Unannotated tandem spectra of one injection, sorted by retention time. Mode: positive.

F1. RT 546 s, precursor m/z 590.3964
475.2995:999 363.1709:634 251.0450:574 307.1104:526 419.2374:503 476.3015:281 364.1686:167 420.2486:158 144.0893:128 101.0735:125 459.4205:123 219.2097:120 252.0437:119 327.2760:115 545.4859:107 319.1917:102 199.1713:101 183.1052:97 242.2251:97 139.1098:96 228.2097:94 233.1784:91 169.1224:89 220.1412:89 283.1259:89 153.0889:83 234.1903:80 470.4753:78

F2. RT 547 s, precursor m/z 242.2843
242.2857:999 155.1434:313

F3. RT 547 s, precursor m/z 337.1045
337.1009:999 96.0907:122 200.1145:118 303.3031:118 177.1639:115 213.1656:113 97.0648:111 277.1065:102 191.1036:93 335.2083:93 260.1515:91 209.1147:84 283.2353:78 335.1723:78 277.1427:75 307.1854:66 135.1127:60 97.0023:44 170.1817:33

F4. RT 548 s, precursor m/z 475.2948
363.1732:999 475.2913:738 473.3546:710 251.0494:636 307.1014:399 98.9867:353 420.2345:275 97.0618:265 231.0749:258 247.2470:222 435.3621:215 473.3999:212 250.2678:201 436.3718:201 127.0776:194 177.1331:187 308.1128:180 429.9897:159 428.3560:152 473.3105:152 348.2643:148 364.1661:148 419.2381:148 376.2868:145 147.1189:141 191.1756:141 251.0915:134 221.1528:127

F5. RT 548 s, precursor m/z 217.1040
217.1055:999 176.0936:263 158.1023:239

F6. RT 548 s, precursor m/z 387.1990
387.1994:999 223.0664:358 225.0544:314 168.0876:268 262.0790:221 255.1188:215 385.2863:202 214.1000:199 269.1799:171 166.0965:168 197.0845:168 187.1378:162 341.1916:159 385.1770:156 367.1622:152 385.2541:152 385.3851:152 183.1034:149 251.0017:149 367.2892:146 261.1828:134 283.0327:115 327.2609:93 102.9314:62 383.1795:40

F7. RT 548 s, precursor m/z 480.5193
480.5138:999 225.1065:147 250.2549:127 163.0903:123 309.2932:107 175.1092:99 462.4628:94 128.0777:89 438.1010:89 141.0955:88 338.2688:84 181.1166:82 282.2788:82 223.1678:80 244.2280:78 478.4564:73 228.2192:72 267.2354:72 210.1499:69 262.2039:69 278.1814:69 442.2587:68 299.1898:65 463.3173:65 164.0783:64 226.2207:63 256.2598:62 437.2237:62

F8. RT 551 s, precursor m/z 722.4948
663.4568:999 495.2636:693 551.3274:603 439.2026:602 664.4539:579 383.1430:393 607.3969:318 327.0807:286 440.2046:271 496.2749:264 552.3312:220 665.4565:197 117.0895:137 608.3913:126 497.2776:108 241.2168:86 553.3433:81 281.2468:73 703.5638:68 251.0467:65 363.1727:60 384.1467:60 81.0687:59 328.0818:59 647.4180:59 203.1462:57 296.2694:54 146.0676:52

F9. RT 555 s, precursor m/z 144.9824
144.9807:999 121.9659:726 131.9639:92

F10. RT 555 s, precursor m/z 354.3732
354.3771:999 272.1656:164 151.0779:144 155.0993:121 317.1900:121 190.0081:116 107.0847:113 279.1674:98 224.1663:96 256.2056:93 311.1559:87 313.3223:76 163.1480:74 193.1607:73 335.2323:65 201.1641:60 285.0137:60 329.3155:60 352.3273:40 258.2522:36 125.0907:26

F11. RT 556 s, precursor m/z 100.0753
100.0755:999 81.1913:82

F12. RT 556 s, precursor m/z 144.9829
144.9802:999 121.9626:912 127.0741:246

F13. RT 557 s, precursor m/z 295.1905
295.1930:999 195.1051:507 278.1927:378 197.1206:303 126.1045:299 199.1482:295 129.0603:279 195.1473:263 277.1870:248 153.0957:244 235.1805:244 231.1331:236 165.0852:228 275.2139:216 167.1131:212 173.1353:212 183.1024:212 245.1726:208 107.0856:205 216.1435:205 191.1137:189 259.2046:185 213.1157:153 293.2001:142 293.1297:134 237.1822:130 197.8349:126 213.1434:87

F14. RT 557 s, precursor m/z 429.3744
429.3773:999 165.0922:378 427.3999:317 107.0862:124 427.2980:117 191.1086:116 177.0909:111 195.1772:111 317.2439:87 427.3522:86 175.1172:80 203.1401:76 217.2010:70 219.1376:70 357.3178:68 304.2790:67 163.1507:65 174.1350:65 187.1485:64 299.2827:63 295.1862:60 201.1179:59 149.0979:59 345.3091:58 410.3829:58 411.3965:57 235.1971:55 131.0236:54

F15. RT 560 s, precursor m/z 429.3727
429.3769:999 165.0903:560 314.2099:166 386.2467:148 114.0898:139 211.2088:133 233.1533:130 283.2143:115 291.1883:115 97.1029:113 247.1622:113 427.3805:113 360.2991:107 427.4362:100 124.0882:98 275.2101:96 239.2366:94 168.0544:91 207.1354:91 261.1432:91 197.1826:89 261.1828:89 163.1124:85 205.1209:85 139.0761:81 163.0740:78 189.1321:78 219.1355:76

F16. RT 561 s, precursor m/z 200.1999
200.1975:999 159.9497:226 165.0901:214

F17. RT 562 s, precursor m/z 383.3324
383.3293:999 83.0884:157 181.0841:117 183.0674:117 121.1063:108 364.3997:108 93.0739:105 191.1169:101 338.3443:95 125.0953:90 324.2229:84 277.2159:75 366.3361:75 355.1945:68 213.1577:67 271.2310:67 336.3405:63 381.3109:62 247.2401:59 381.3623:59 321.3088:55 345.2429:44 177.1624:33 371.8355:21 226.8519:17

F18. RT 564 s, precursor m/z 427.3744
239.2367:999 171.1406:361 409.3531:300 408.4169:253 397.3755:167 123.1215:158 109.0658:150 205.1425:150 303.3329:142 409.4081:142 410.3528:142 185.1533:140 203.1346:140 97.0993:133 139.0744:129 191.1090:127 116.0794:123 346.3295:112 223.2044:110 407.3197:110 155.0683:108 352.3019:106 374.1740:103 425.2110:95 164.1568:93 369.2885:93 379.3465:85 243.2083:84

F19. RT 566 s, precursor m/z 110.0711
109.0764:999 110.0629:245

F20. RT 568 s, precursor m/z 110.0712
110.0717:999 109.1028:363 109.0802:305

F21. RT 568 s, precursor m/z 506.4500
226.2193:999 244.2390:198 244.2204:156 503.2872:137 227.2212:121 160.0987:91 245.2350:91 179.1405:83 489.4241:77 228.2323:76 211.1653:74 504.2892:72 504.3815:72 490.4533:67 137.1317:65 235.2010:62 263.2418:59 327.0751:59 174.1254:55 261.2239:53 360.0403:52 238.2520:51 447.4294:51 487.4288:48 153.1599:47 183.2078:47 251.1651:45 277.2242:45

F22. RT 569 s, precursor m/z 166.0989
166.0975:999 124.0858:186 96.9591:35

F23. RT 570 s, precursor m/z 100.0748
100.0738:999 100.1096:137

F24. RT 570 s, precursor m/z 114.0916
114.0902:999 114.0612:149

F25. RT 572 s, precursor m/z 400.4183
400.4143:999 398.3556:410 199.0669:368 299.1683:365 382.3970:358 339.3871:221 101.0963:196 239.1071:186 381.3257:182 384.4172:179 111.0430:161 383.4164:158 383.2404:154 356.8398:123 251.2070:84 380.3424:63 83.0945:49

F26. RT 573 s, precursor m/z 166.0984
166.0954:999 125.0805:80

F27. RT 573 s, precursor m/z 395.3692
395.3731:999 157.1020:372 159.1146:304 333.3180:245 109.1014:239 105.0695:205 183.1290:202 243.2136:202 174.1392:186 179.0641:186 247.2400:186 127.1135:183 359.3634:174 375.2198:168 331.2777:149 123.1107:146 239.1648:136 377.3112:115 393.2997:112 287.2580:109 339.3008:105 359.2589:102

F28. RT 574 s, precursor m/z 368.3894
368.3881:999 135.1145:33 161.1354:23 215.1758:22 229.2010:21 251.1658:20 351.1921:18 117.0870:17 121.0984:17 123.1165:17 97.0957:17 201.1659:17 213.1138:17 180.9218:16 95.0829:16 219.1373:16 311.1738:16 147.1140:15 216.1736:14 109.0968:13 217.1911:12 259.2380:12 163.1446:12 189.1678:12 137.1227:11 366.1347:11 95.9020:11 355.0682:11

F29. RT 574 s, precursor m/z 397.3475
397.3454:999 299.1679:187 395.3661:178 159.1214:155 111.1151:120 141.0591:111 174.1387:104 165.0945:99 265.2571:99 99.0495:97 124.9985:97 166.1312:93 197.1204:93 270.1339:90 286.2680:90 212.1550:85 147.1170:79 110.1021:78 379.3257:78 364.3156:75 360.1991:70 199.0715:65 377.3166:65 163.1515:64 261.2679:64 135.0441:58 255.2165:55 341.1916:55

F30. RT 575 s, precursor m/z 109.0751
98.9487:999 93.0475:786

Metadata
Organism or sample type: Homo sapiens
Acquired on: maXis
Preparation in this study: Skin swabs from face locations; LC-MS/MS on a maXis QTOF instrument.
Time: day 1, 0 hours after first use
Treatment: Colgate facial cleanser
Material: facial skin swab
Dataset: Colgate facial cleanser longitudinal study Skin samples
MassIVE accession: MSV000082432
